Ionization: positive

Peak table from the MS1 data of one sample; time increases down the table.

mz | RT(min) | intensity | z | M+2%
691.698 | 15.48 | 1.3e1 | - | -
540.544 | 15.48 | 5.6e1 | - | -
646.635 | 15.48 | 4.3e1 | - | -
662.654 | 15.48 | 3.5e1 | - | -
513.521 | 15.48 | 1.7e1 | - | -
500.520 | 15.48 | 1.5e1 | - | -
653.659 | 15.48 | 1.5e1 | - | -
685.623 | 15.48 | 1.3e1 | - | -
102.128 | 15.48 | 1.2e1 | - | -
516.440 | 15.48 | 1.1e1 | - | -
582.582 | 15.49 | 5.0e1 | - | -
690.675 | 15.49 | 2.9e1 | - | -
547.507 | 15.49 | 1.7e1 | - | -
185.990 | 15.49 | 1.4e1 | - | -
568.568 | 15.50 | 4.4e1 | - | -
522.498 | 15.50 | 4.3e1 | - | -
223.987 | 15.50 | 3.7e1 | - | -
567.568 | 15.50 | 2.7e1 | - | -
677.667 | 15.50 | 2.0e1 | - | -
480.458 | 15.50 | 1.9e1 | - | -
629.574 | 15.50 | 1.6e1 | - | -
928.251 | 15.50 | 1.2e1 | - | -
427.297 | 15.51 | 3.6e1 | - | -
284.912 | 15.51 | 2.9e1 | - | -
471.325 | 15.51 | 2.8e1 | - | -
678.673 | 15.51 | 2.7e1 | - | -
413.266 | 15.51 | 2.6e1 | - | -
504.449 | 15.51 | 1.5e1 | - | -
570.500 | 15.51 | 1.4e1 | - | -
551.539 | 15.52 | 3.0e1 | - | -
638.643 | 15.52 | 3.0e1 | - | -
532.485 | 15.52 | 2.9e1 | - | -
506.465 | 15.52 | 2.6e1 | - | -
575.534 | 15.52 | 2.6e1 | - | -
661.637 | 15.52 | 2.5e1 | - | -
549.517 | 15.52 | 2.3e1 | - | -
544.489 | 15.52 | 2.3e1 | - | -
530.476 | 15.52 | 1.7e1 | - | -
256.911 | 15.52 | 1.5e1 | - | -
441.296 | 15.52 | 1.5e1 | - | -
622.624 | 15.53 | 5.5e1 | - | -
146.984 | 15.53 | 2.9e1 | - | -
647.625 | 15.53 | 2.6e1 | - | -
555.572 | 15.53 | 2.5e1 | - | -
523.501 | 15.53 | 2.4e1 | - | -
518.478 | 15.53 | 1.9e1 | - | -
556.470 | 15.53 | 1.6e1 | - | -
671.646 | 15.53 | 1.4e1 | - | -
632.618 | 15.53 | 4.4e1 | - | -
509.489 | 15.53 | 3.1e1 | - | -
539.533 | 15.53 | 2.9e1 | - | -
508.259 | 15.53 | 2.4e1 | - | -
561.518 | 15.53 | 2.1e1 | - | -
663.670 | 15.53 | 2.1e1 | - | -
624.629 | 15.54 | 4.8e1 | - | -
574.529 | 15.54 | 4.7e1 | - | -
603.571 | 15.54 | 2.2e1 | - | -
679.687 | 15.54 | 1.9e1 | - | -
927.229 | 15.54 | 1.8e1 | - | -
626.562 | 15.54 | 1.4e1 | - | -
451.781 | 15.54 | 1.4e1 | - | -
172.988 | 15.54 | 1.1e1 | - | -
660.641 | 15.55 | 3.8e1 | - | -
688.663 | 15.55 | 3.2e1 | - | -
577.536 | 15.55 | 2.7e1 | - | -
607.586 | 15.55 | 2.5e1 | - | -
494.800 | 15.55 | 2.3e1 | - | -
528.541 | 15.55 | 2.1e1 | - | -
659.626 | 15.55 | 2.1e1 | - | -
480.450 | 15.55 | 2.0e1 | - | -
596.604 | 15.56 | 3.8e1 | - | -
652.659 | 15.56 | 3.4e1 | - | -
674.655 | 15.56 | 3.1e1 | - | -
614.557 | 15.56 | 3.1e1 | - | -
482.465 | 15.56 | 2.5e1 | - | -
686.650 | 15.56 | 2.4e1 | - | -
617.576 | 15.56 | 2.3e1 | - | -
542.554 | 15.56 | 2.2e1 | - | -
597.623 | 15.56 | 2.2e1 | - | -
541.551 | 15.56 | 2.1e1 | - | -
100.957 | 15.56 | 2.0e1 | - | -
657.607 | 15.56 | 1.8e1 | - | -
229.142 | 15.56 | 1.5e1 | - | -
510.495 | 15.57 | 4.9e1 | - | -
665.669 | 15.57 | 3.2e1 | - | -
658.619 | 15.57 | 2.9e1 | - | -
621.610 | 15.57 | 2.8e1 | - | -
669.643 | 15.57 | 1.6e1 | - | -
627.661 | 15.57 | 1.5e1 | - | -
684.643 | 15.57 | 1.5e1 | - | -
393.287 | 15.57 | 1.1e1 | - | -
500.532 | 15.57 | 1.1e1 | - | -
313.273 | 15.58 | 2.5e1 | - | -
691.685 | 15.58 | 1.7e1 | - | -
156.988 | 15.58 | 1.5e1 | - | -
720.723 | 15.58 | 1.4e1 | - | -
742.719 | 15.58 | 1.3e1 | - | -
105.958 | 15.58 | 1.1e1 | - | -
664.664 | 15.59 | 4.4e1 | - | -
595.597 | 15.59 | 3.2e1 | - | -
